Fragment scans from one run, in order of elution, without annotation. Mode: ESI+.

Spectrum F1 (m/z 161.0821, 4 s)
>60% at m/z 161.082 / 120.056.
25-60% at m/z 93.045 / 68.050.
5-25% at m/z 134.071 / 121.064 / 119.060 / 96.045 / 95.061 / 79.030.

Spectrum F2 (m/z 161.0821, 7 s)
>60% at m/z 161.082 / 120.056 / 93.045.
25-60% at m/z 68.050 / 64.077 / 64.075.
5-25% at m/z 134.071 / 121.064 / 96.045 / 54.034.

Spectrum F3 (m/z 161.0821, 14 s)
>60% at m/z 161.082 / 120.056 / 93.045.
25-60% at m/z 121.064 / 96.045 / 68.050.
5-25% at m/z 119.061 / 95.061 / 92.050 / 79.030.

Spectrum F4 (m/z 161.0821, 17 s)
>60% at m/z 161.082 / 120.056.
25-60% at m/z 96.045 / 93.045 / 68.050.
5-25% at m/z 134.071 / 121.064 / 119.060 / 95.061 / 54.035.

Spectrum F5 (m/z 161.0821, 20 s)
>60% at m/z 161.082 / 120.056 / 93.045.
25-60% at m/z 68.050.
5-25% at m/z 134.071 / 121.064 / 119.061 / 96.045 / 95.061 / 92.050.

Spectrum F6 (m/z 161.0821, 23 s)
>60% at m/z 161.082 / 120.056.
25-60% at m/z 121.063 / 93.045 / 68.050.
5-25% at m/z 134.071 / 119.060 / 111.055 / 96.045 / 95.061.

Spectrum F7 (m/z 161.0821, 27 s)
>60% at m/z 161.082 / 120.056 / 93.045.
25-60% at m/z 119.061 / 68.050.
5-25% at m/z 134.072 / 121.064 / 108.056 / 96.045 / 95.061.

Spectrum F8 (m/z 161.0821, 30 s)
>60% at m/z 161.082 / 120.056 / 93.045.
25-60% at m/z 121.063 / 68.050.
5-25% at m/z 134.071 / 119.060 / 96.045 / 95.061 / 79.029.

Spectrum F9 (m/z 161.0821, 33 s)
>60% at m/z 161.082 / 120.056 / 93.045.
25-60% at m/z 121.063 / 119.060 / 96.045 / 68.050.
5-25% at m/z 95.060 / 79.029 / 54.035.

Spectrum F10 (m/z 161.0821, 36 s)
>60% at m/z 161.082 / 93.045.
25-60% at m/z 121.064 / 120.056 / 68.050.
5-25% at m/z 134.072 / 119.060 / 96.045 / 95.061 / 69.045.

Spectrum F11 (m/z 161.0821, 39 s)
>60% at m/z 161.082 / 120.056 / 93.045.
25-60% at m/z 121.063 / 95.061 / 68.050.
5-25% at m/z 134.071 / 96.045 / 92.049 / 69.045.

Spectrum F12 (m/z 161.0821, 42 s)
>60% at m/z 161.082 / 120.056.
25-60% at m/z 93.045 / 68.050.
5-25% at m/z 134.071 / 121.063 / 119.061 / 96.045 / 95.061 / 79.029.

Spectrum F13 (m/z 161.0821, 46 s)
>60% at m/z 161.082 / 120.056 / 93.045.
25-60% at m/z 121.064 / 68.050.
5-25% at m/z 134.071 / 119.060 / 96.045 / 95.061 / 70.077.

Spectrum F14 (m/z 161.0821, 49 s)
>60% at m/z 161.082 / 120.056.
25-60% at m/z 121.064 / 93.045 / 68.050.
5-25% at m/z 134.071 / 119.061 / 105.070 / 96.045 / 79.030.

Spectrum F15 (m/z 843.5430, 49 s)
>60% at m/z 503.244.
25-60% at m/z 565.244 / 521.255.
5-25% at m/z 566.247 / 537.250 / 522.258 / 504.247 / 492.212 / 491.206 / 477.265.

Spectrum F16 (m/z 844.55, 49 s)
>60% at m/z 503.244.
25-60% at m/z 565.244 / 521.255 / 504.247.
5-25% at m/z 566.247 / 537.250 / 522.258 / 505.250 / 492.211 / 491.206.

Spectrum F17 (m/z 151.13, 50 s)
>60% at m/z 61.011.
25-60% at m/z 146.981 / 120.941.
5-25% at m/z 151.131 / 138.951 / 135.928 / 128.971 / 109.015 / 72.938 / 69.934.

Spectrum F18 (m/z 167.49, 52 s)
>60% at m/z 134.920.
25-60% at m/z 152.930 / 79.022 / 78.014.
5-25% at m/z 157.011 / 150.951 / 116.909 / 90.948 / 62.991 / 61.011.

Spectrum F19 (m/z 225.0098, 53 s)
>60% at m/z 165.007 / 62.019.
5-25% at m/z 183.017 / 155.022 / 150.951 / 137.012 / 90.948 / 71.930 / 61.011 / 55.935.

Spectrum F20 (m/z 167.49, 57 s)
>60% at m/z 134.920.
25-60% at m/z 157.011 / 152.930 / 79.022 / 78.014.
5-25% at m/z 150.951 / 116.909 / 90.948 / 62.991 / 61.011.

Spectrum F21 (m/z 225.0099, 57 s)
>60% at m/z 165.007 / 62.019.
25-60% at m/z 137.012.
5-25% at m/z 183.017 / 166.008 / 155.022 / 90.948 / 71.930 / 61.011 / 55.935.

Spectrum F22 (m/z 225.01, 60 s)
>60% at m/z 165.007 / 62.019.
25-60% at m/z 137.012.
5-25% at m/z 183.017 / 155.022 / 146.996 / 90.948 / 71.930 / 61.011 / 55.935.

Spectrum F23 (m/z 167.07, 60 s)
>60% at m/z 134.920.
25-60% at m/z 167.070 / 157.011 / 152.930 / 79.022.
5-25% at m/z 142.967 / 116.909 / 90.948 / 78.014 / 61.011.

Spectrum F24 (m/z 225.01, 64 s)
>60% at m/z 165.007 / 62.019.
25-60% at m/z 137.012.
5-25% at m/z 183.017 / 166.008 / 155.022 / 146.996 / 71.930 / 61.011 / 55.935.

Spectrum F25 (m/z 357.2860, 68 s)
>60% at m/z 227.175 / 114.091.
25-60% at m/z 357.286 / 340.259 / 244.202 / 131.118.
5-25% at m/z 339.276 / 322.249 / 209.165 / 96.081.

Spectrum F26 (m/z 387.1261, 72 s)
>60% at m/z 387.123.
<5% at m/z 315.032 / 252.204 / 195.990 / 90.892.

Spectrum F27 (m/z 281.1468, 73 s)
>60% at m/z 281.146.
5-25% at m/z 153.099.
<5% at m/z 240.801 / 155.131 / 150.950 / 106.088 / 82.035.

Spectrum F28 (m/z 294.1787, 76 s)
>60% at m/z 294.178.
25-60% at m/z 234.988.
<5% at m/z 265.154 / 255.911 / 223.891 / 216.977 / 79.022 / 61.011.

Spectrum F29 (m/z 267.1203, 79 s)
>60% at m/z 267.120.
5-25% at m/z 239.144 / 220.883 / 144.946 / 91.058 / 79.021 / 73.047.
<5% at m/z 207.053 / 206.945 / 166.044.

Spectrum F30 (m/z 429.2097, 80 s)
>60% at m/z 429.210.
<5% at m/z 411.203 / 399.198 / 280.124 / 249.146 / 201.061 / 79.909.

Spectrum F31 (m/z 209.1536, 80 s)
>60% at m/z 167.143 / 121.101 / 83.050.
25-60% at m/z 209.153 / 151.112 / 109.101 / 109.065 / 107.086 / 83.086 / 55.055.

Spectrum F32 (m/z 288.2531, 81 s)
>60% at m/z 102.092.
25-60% at m/z 288.253.
5-25% at m/z 202.180 / 85.065 / 69.070 / 62.061.
<5% at m/z 184.170 / 128.107 / 123.117 / 103.095.

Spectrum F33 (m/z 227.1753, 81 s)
>60% at m/z 100.112.
5-25% at m/z 227.176 / 209.165 / 167.070 / 95.050 / 83.086.
<5% at m/z 177.055 / 167.003 / 101.116 / 55.055.

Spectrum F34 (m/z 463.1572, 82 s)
>60% at m/z 205.047.
5-25% at m/z 463.156 / 266.076 / 206.051.

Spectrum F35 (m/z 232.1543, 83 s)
>60% at m/z 114.091.
25-60% at m/z 214.143.
5-25% at m/z 132.102 / 115.095.
<5% at m/z 115.076 / 101.060 / 96.081 / 91.054 / 69.070 / 55.055.

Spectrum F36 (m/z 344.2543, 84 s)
>60% at m/z 114.091.
25-60% at m/z 227.175.
5-25% at m/z 327.225 / 326.243 / 244.202 / 228.159 / 131.118 / 96.081 / 89.060.
<5% at m/z 115.095.

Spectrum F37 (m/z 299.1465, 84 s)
>60% at m/z 299.146.
<5% at m/z 281.135 / 207.099 / 194.971 / 165.089 / 115.036 / 114.092 / 62.019.

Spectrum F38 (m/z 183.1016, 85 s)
>60% at m/z 99.044.
25-60% at m/z 183.101 / 165.091 / 155.974 / 137.096 / 125.060 / 123.080.
5-25% at m/z 155.106 / 113.964 / 95.086.

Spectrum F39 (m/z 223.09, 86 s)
>60% at m/z 62.019.
25-60% at m/z 223.094.
5-25% at m/z 155.975 / 118.925 / 90.948 / 72.938 / 71.930 / 63.891 / 61.011 / 55.935.

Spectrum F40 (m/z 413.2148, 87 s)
>60% at m/z 413.216.
25-60% at m/z 64.097.
<5% at m/z 317.346 / 305.036 / 283.178 / 270.201 / 203.052 / 189.016 / 52.016.

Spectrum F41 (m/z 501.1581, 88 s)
>60% at m/z 501.156.
5-25% at m/z 499.488 / 439.083 / 317.084 / 311.849 / 118.059.
<5% at m/z 272.819 / 75.108.

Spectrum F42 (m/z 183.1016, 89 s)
>60% at m/z 125.060 / 99.044.
25-60% at m/z 183.102 / 165.091 / 155.974 / 137.096 / 123.080 / 97.065 / 95.086.
5-25% at m/z 93.070.

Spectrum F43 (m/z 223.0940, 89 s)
>60% at m/z 62.019.
25-60% at m/z 223.093.
5-25% at m/z 208.036 / 190.026 / 155.975 / 90.948 / 72.938 / 71.930 / 61.011 / 55.935.

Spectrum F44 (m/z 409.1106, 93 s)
>60% at m/z 185.042 / 64.024 / 64.021.
5-25% at m/z 385.779 / 355.795 / 321.966 / 247.780 / 247.059 / 209.840 / 177.054.

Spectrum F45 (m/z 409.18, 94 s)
>60% at m/z 409.183.
<5% at m/z 247.129 / 203.052.

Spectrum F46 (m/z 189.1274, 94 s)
>60% at m/z 189.127 / 171.117.
25-60% at m/z 156.093.
5-25% at m/z 174.104 / 172.120 / 159.117 / 147.117 / 147.080 / 145.101 / 119.086.

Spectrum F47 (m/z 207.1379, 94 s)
>60% at m/z 123.117 / 85.029.
25-60% at m/z 207.138.
5-25% at m/z 189.127 / 149.096 / 147.117 / 125.060 / 121.101 / 119.049 / 109.101.

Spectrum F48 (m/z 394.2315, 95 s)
>60% at m/z 394.231.
25-60% at m/z 266.184.
<5% at m/z 377.205 / 267.188.

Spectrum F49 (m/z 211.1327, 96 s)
>60% at m/z 99.044.
5-25% at m/z 169.122 / 135.080 / 109.065 / 95.049 / 93.070 / 71.050.
<5% at m/z 151.112 / 133.101 / 111.080.

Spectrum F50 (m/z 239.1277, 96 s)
>60% at m/z 221.117.
25-60% at m/z 203.106.
5-25% at m/z 222.121 / 204.110 / 193.122 / 175.112 / 161.096 / 147.117 / 133.101.
<5% at m/z 89.060.

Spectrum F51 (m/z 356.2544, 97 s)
>60% at m/z 114.091.
5-25% at m/z 244.201 / 227.175 / 208.133 / 131.118 / 113.060 / 96.081 / 85.065.
<5% at m/z 190.122 / 115.095.

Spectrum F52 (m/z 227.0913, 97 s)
>60% at m/z 181.049.
25-60% at m/z 155.070 / 140.047 / 73.029.
5-25% at m/z 209.081 / 182.053 / 123.044 / 64.039 / 55.019.
<5% at m/z 167.003.

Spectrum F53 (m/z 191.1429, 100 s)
>60% at m/z 191.143 / 173.132 / 133.101.
25-60% at m/z 149.132 / 135.080 / 131.085 / 109.101.
5-25% at m/z 145.101 / 121.101 / 107.086.

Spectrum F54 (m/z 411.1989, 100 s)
>60% at m/z 411.198.
5-25% at m/z 63.956 / 63.952.
<5% at m/z 367.170 / 351.163 / 221.106 / 203.053.

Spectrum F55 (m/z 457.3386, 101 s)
>60% at m/z 114.091.
25-60% at m/z 227.175.
5-25% at m/z 439.327 / 340.259 / 327.228 / 244.201 / 228.159 / 209.165 / 131.118 / 96.081.

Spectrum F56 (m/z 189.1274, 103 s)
>60% at m/z 189.127 / 171.117.
25-60% at m/z 156.093.
5-25% at m/z 172.120 / 159.117 / 147.117 / 147.080 / 145.101 / 144.947 / 119.086.

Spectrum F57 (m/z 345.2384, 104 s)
>60% at m/z 228.159 / 114.091.
5-25% at m/z 327.228 / 245.186 / 227.175 / 132.102 / 96.081.
<5% at m/z 328.230 / 229.162 / 115.095.

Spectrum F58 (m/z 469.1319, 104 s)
>60% at m/z 469.131 / 317.084.
5-25% at m/z 318.088 / 185.042 / 183.066 / 175.036 / 155.070 / 123.044.

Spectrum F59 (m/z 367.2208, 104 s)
>60% at m/z 367.220.
5-25% at m/z 339.086.
<5% at m/z 340.090 / 265.988 / 259.976 / 241.987 / 236.126 / 233.961 / 224.984 / 211.977.

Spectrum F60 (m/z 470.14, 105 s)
>60% at m/z 317.084.
25-60% at m/z 470.134 / 318.087.
5-25% at m/z 337.089 / 175.036.
<5% at m/z 319.087 / 185.042 / 114.091.

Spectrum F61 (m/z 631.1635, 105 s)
>60% at m/z 467.095.
25-60% at m/z 485.105 / 449.084 / 395.073 / 335.052.
5-25% at m/z 486.108 / 468.097 / 431.073 / 365.062 / 85.029.

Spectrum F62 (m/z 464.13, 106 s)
>60% at m/z 313.070.
25-60% at m/z 343.081 / 314.074.
5-25% at m/z 391.081 / 367.081 / 354.105 / 353.102 / 344.084 / 340.089 / 339.086.

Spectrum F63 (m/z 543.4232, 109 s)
>60% at m/z 114.091.
5-25% at m/z 373.383 / 357.285 / 335.094 / 244.202 / 230.984 / 228.159 / 227.175 / 226.192 / 60.935.

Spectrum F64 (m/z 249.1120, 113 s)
>60% at m/z 249.112 / 159.080.
25-60% at m/z 204.078 / 189.091 / 187.075 / 131.085.
5-25% at m/z 231.101 / 161.096 / 157.065 / 129.070.

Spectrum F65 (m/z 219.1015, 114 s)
>60% at m/z 189.091.
25-60% at m/z 219.101 / 201.091 / 174.067 / 159.080 / 131.086.
5-25% at m/z 192.962 / 157.065 / 141.070 / 129.070.

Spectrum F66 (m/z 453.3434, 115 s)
>60% at m/z 453.343 / 322.249 / 209.165 / 114.091.
25-60% at m/z 435.333 / 228.159 / 226.191 / 96.081.
5-25% at m/z 323.254 / 227.175.

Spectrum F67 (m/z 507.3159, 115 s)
>60% at m/z 507.315.
<5% at m/z 376.217 / 210.764 / 205.048 / 109.962 / 73.892 / 51.928 / 50.021.

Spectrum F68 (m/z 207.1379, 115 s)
>60% at m/z 123.117 / 85.029.
25-60% at m/z 207.138 / 149.096.
5-25% at m/z 189.128 / 175.039 / 147.117 / 121.101 / 119.049 / 109.101.

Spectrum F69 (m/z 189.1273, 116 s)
>60% at m/z 189.127 / 171.117.
25-60% at m/z 156.093 / 147.117.
5-25% at m/z 174.104 / 159.117 / 147.080 / 145.101 / 143.085 / 119.085.

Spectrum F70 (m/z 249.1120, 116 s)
>60% at m/z 249.112 / 159.080.
25-60% at m/z 204.078 / 189.091 / 187.075 / 147.117 / 145.101 / 131.085 / 119.086.
5-25% at m/z 161.096.

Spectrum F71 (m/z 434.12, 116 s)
>60% at m/z 313.070 / 283.060.
25-60% at m/z 337.070 / 314.074 / 284.063.
5-25% at m/z 379.080 / 349.070 / 338.074 / 323.091 / 309.075.

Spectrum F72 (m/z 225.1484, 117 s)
>60% at m/z 123.117 / 99.044 / 85.029.
25-60% at m/z 165.007 / 107.086.
5-25% at m/z 183.138 / 151.075 / 149.096 / 121.101 / 81.070.

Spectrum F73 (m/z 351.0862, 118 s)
>60% at m/z 323.092.
5-25% at m/z 351.087 / 324.095 / 308.068.

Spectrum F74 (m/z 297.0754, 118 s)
>60% at m/z 297.076.
25-60% at m/z 267.065.
5-25% at m/z 268.069 / 179.034.
<5% at m/z 282.053 / 197.045 / 149.024 / 121.029 / 119.049 / 63.945.

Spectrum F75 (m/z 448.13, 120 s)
>60% at m/z 297.076.
25-60% at m/z 327.086 / 298.079.
5-25% at m/z 375.086 / 351.086 / 338.110 / 337.107 / 328.089 / 324.095 / 323.091.

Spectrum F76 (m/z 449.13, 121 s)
>60% at m/z 298.079.
25-60% at m/z 338.110 / 328.090 / 324.094 / 299.082 / 297.076.
5-25% at m/z 376.090 / 352.090 / 329.092 / 327.086.

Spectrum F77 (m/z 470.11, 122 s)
>60% at m/z 451.099 / 319.056.
25-60% at m/z 452.102 / 379.078 / 320.060.
5-25% at m/z 434.092 / 433.089 / 380.081 / 349.067 / 63.938.

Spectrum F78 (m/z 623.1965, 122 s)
>60% at m/z 357.096 / 327.086.
25-60% at m/z 381.096 / 85.029.
5-25% at m/z 423.107 / 405.097 / 367.117 / 353.101 / 328.089 / 71.050.

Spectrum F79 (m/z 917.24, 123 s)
>60% at m/z 470.113 / 469.110 / 452.103 / 451.099.
25-60% at m/z 453.105 / 434.091 / 380.081 / 379.078 / 320.061 / 319.057.

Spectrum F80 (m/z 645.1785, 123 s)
>60% at m/z 481.110.
25-60% at m/z 499.120 / 463.100 / 409.089 / 349.068.
5-25% at m/z 482.114 / 445.089 / 379.078 / 85.029 / 71.050.

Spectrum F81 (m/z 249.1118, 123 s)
>60% at m/z 249.112 / 159.080.
25-60% at m/z 204.078 / 189.091 / 187.075 / 131.086.
5-25% at m/z 231.101 / 171.080 / 161.096 / 129.070.

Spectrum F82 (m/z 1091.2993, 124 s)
>60% at m/z 499.121 / 481.110.
25-60% at m/z 469.110 / 451.100 / 409.089 / 379.079.
5-25% at m/z 482.114 / 463.099 / 349.068 / 319.057.

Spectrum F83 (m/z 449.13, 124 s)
>60% at m/z 298.079.
25-60% at m/z 328.089 / 324.094 / 299.081 / 297.076.
5-25% at m/z 376.089 / 352.090 / 338.110 / 329.092 / 287.055.

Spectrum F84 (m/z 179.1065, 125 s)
>60% at m/z 179.106.
25-60% at m/z 161.096 / 133.101 / 107.086.
5-25% at m/z 174.985 / 152.967 / 150.951 / 134.956 / 105.070 / 93.070.

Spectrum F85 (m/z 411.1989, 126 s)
>60% at m/z 411.198.
25-60% at m/z 297.075.
5-25% at m/z 337.107.
<5% at m/z 375.086 / 363.086 / 327.086 / 323.091 / 298.079 / 285.074 / 114.091.

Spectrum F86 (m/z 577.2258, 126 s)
>60% at m/z 577.225 / 203.052.
25-60% at m/z 559.346.
5-25% at m/z 426.002 / 367.147 / 366.129 / 204.075 / 185.042 / 163.075 / 159.042.

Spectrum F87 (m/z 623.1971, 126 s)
>60% at m/z 357.096 / 327.086.
25-60% at m/z 381.097 / 85.029.
5-25% at m/z 423.107 / 405.096 / 367.117 / 353.102 / 328.089 / 71.050.

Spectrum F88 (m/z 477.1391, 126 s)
>60% at m/z 327.086.
25-60% at m/z 357.096.
5-25% at m/z 460.278 / 405.096 / 393.096 / 381.096 / 367.117 / 358.100 / 353.101 / 328.089.

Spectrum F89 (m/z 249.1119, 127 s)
>60% at m/z 249.112 / 159.080.
25-60% at m/z 204.078 / 189.091 / 187.075 / 131.085.
5-25% at m/z 231.101 / 161.096 / 157.065 / 129.070.

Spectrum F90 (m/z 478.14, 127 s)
>60% at m/z 327.086.
25-60% at m/z 357.096 / 328.089.
5-25% at m/z 405.096 / 382.100 / 381.096 / 367.117 / 358.100 / 354.105 / 353.101.

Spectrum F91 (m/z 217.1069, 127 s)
>60% at m/z 155.070 / 111.044.
25-60% at m/z 173.081.
5-25% at m/z 217.107 / 156.073 / 129.055 / 101.060 / 89.060 / 83.050 / 55.055.

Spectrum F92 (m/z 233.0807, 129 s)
>60% at m/z 215.070.
25-60% at m/z 187.075.
5-25% at m/z 233.080 / 216.073 / 200.047 / 191.070.
<5% at m/z 214.062 / 188.078 / 145.065.

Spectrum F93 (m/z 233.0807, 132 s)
>60% at m/z 215.070.
25-60% at m/z 187.075.
5-25% at m/z 233.080 / 216.073 / 200.047 / 191.070.
<5% at m/z 214.063 / 188.079 / 145.065 / 64.973.

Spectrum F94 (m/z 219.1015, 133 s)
>60% at m/z 189.091.
25-60% at m/z 219.101 / 201.091 / 174.067 / 159.080 / 131.085.
5-25% at m/z 186.067 / 157.065 / 141.070 / 129.070.

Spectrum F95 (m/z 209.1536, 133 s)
>60% at m/z 165.127 / 151.112.
25-60% at m/z 209.153 / 203.938 / 123.081 / 121.101.
5-25% at m/z 149.132 / 107.086 / 71.050 / 69.034.

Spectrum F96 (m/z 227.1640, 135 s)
>60% at m/z 125.096 / 97.101.
25-60% at m/z 189.112 / 151.112 / 109.101 / 107.086 / 67.055.
5-25% at m/z 83.086 / 81.070 / 55.055.

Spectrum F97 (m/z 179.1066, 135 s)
>60% at m/z 179.107.
25-60% at m/z 161.096 / 133.101 / 107.086.
5-25% at m/z 105.070 / 93.070.
<5% at m/z 134.956 / 121.065 / 119.086 / 91.055.

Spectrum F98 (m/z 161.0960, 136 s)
>60% at m/z 133.101.
25-60% at m/z 161.096 / 105.070.
5-25% at m/z 134.104 / 131.085 / 119.086 / 118.065 / 91.055.
<5% at m/z 133.065 / 93.070.

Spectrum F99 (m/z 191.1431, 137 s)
>60% at m/z 133.101.
25-60% at m/z 191.143 / 173.132 / 107.086.
5-25% at m/z 149.132 / 137.096 / 135.080 / 131.085 / 121.101 / 109.101.

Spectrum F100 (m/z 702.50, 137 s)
>60% at m/z 702.497 / 701.494.

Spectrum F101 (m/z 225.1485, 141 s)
>60% at m/z 99.044.
25-60% at m/z 107.086.
5-25% at m/z 183.138 / 167.106 / 149.096 / 123.117 / 123.081 / 121.101 / 109.065 / 71.050.

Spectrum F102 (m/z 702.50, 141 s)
>60% at m/z 702.496.
<5% at m/z 63.909.

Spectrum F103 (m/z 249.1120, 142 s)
>60% at m/z 249.112 / 159.080.
25-60% at m/z 204.078 / 189.091 / 187.075 / 161.096 / 131.085.
5-25% at m/z 231.101 / 171.080 / 129.070.

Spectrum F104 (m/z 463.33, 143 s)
>60% at m/z 463.325 / 301.070.
5-25% at m/z 302.073 / 114.091.
<5% at m/z 286.047 / 63.954.

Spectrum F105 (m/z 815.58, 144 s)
>60% at m/z 815.580.
<5% at m/z 64.073.

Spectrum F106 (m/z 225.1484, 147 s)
>60% at m/z 99.044.
25-60% at m/z 183.138 / 123.117 / 107.086.
5-25% at m/z 167.106 / 123.081 / 121.101 / 109.065 / 97.065 / 71.050.

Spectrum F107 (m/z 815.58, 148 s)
>60% at m/z 815.580.
5-25% at m/z 64.002.
<5% at m/z 580.517 / 64.006.

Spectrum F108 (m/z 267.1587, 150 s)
>60% at m/z 209.117.
25-60% at m/z 191.106 / 149.096.
5-25% at m/z 267.158 / 249.147 / 189.128 / 167.106 / 125.060 / 123.080 / 99.044.

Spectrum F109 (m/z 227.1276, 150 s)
>60% at m/z 121.101.
25-60% at m/z 139.111 / 95.086 / 93.070 / 81.070 / 79.055 / 69.070.
5-25% at m/z 145.101 / 135.117 / 107.086.

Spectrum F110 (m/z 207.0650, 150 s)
>60% at m/z 175.039 / 147.044 / 119.049.
25-60% at m/z 207.065 / 91.055.
5-25% at m/z 192.042 / 184.969 / 179.070 / 149.096 / 119.085.

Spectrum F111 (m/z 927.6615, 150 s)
>60% at m/z 927.661.

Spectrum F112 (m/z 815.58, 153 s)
>60% at m/z 815.579.
<5% at m/z 551.164 / 521.140.

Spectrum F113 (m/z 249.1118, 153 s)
>60% at m/z 249.112 / 159.080.
25-60% at m/z 204.078 / 189.091 / 187.075 / 161.096 / 131.085.
5-25% at m/z 231.101 / 157.065 / 129.070.

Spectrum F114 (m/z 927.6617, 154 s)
>60% at m/z 927.660.

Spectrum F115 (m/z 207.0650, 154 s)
>60% at m/z 207.065.
25-60% at m/z 175.039 / 147.044 / 119.049.
5-25% at m/z 192.041 / 179.070 / 151.075 / 109.028 / 91.055.
<5% at m/z 184.969.

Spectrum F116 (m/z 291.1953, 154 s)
>60% at m/z 291.195 / 149.096 / 135.080 / 121.065 / 109.065 / 81.070.
25-60% at m/z 273.185 / 119.086 / 105.070 / 93.070.

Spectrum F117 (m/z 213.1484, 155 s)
>60% at m/z 97.101 / 97.065 / 71.050.
25-60% at m/z 213.147 / 195.137 / 125.096 / 88.076 / 83.086 / 81.070.
5-25% at m/z 67.055.

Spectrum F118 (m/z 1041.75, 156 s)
>60% at m/z 1041.748 / 1040.745.

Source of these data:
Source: Euphorbiaceae
Instrument: Q-Exactive Plus
Preparation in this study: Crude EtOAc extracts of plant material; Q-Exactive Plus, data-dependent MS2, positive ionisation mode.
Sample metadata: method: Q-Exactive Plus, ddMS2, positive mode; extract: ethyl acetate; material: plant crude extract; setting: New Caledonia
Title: New Caledonian Euphorbiaceae part1
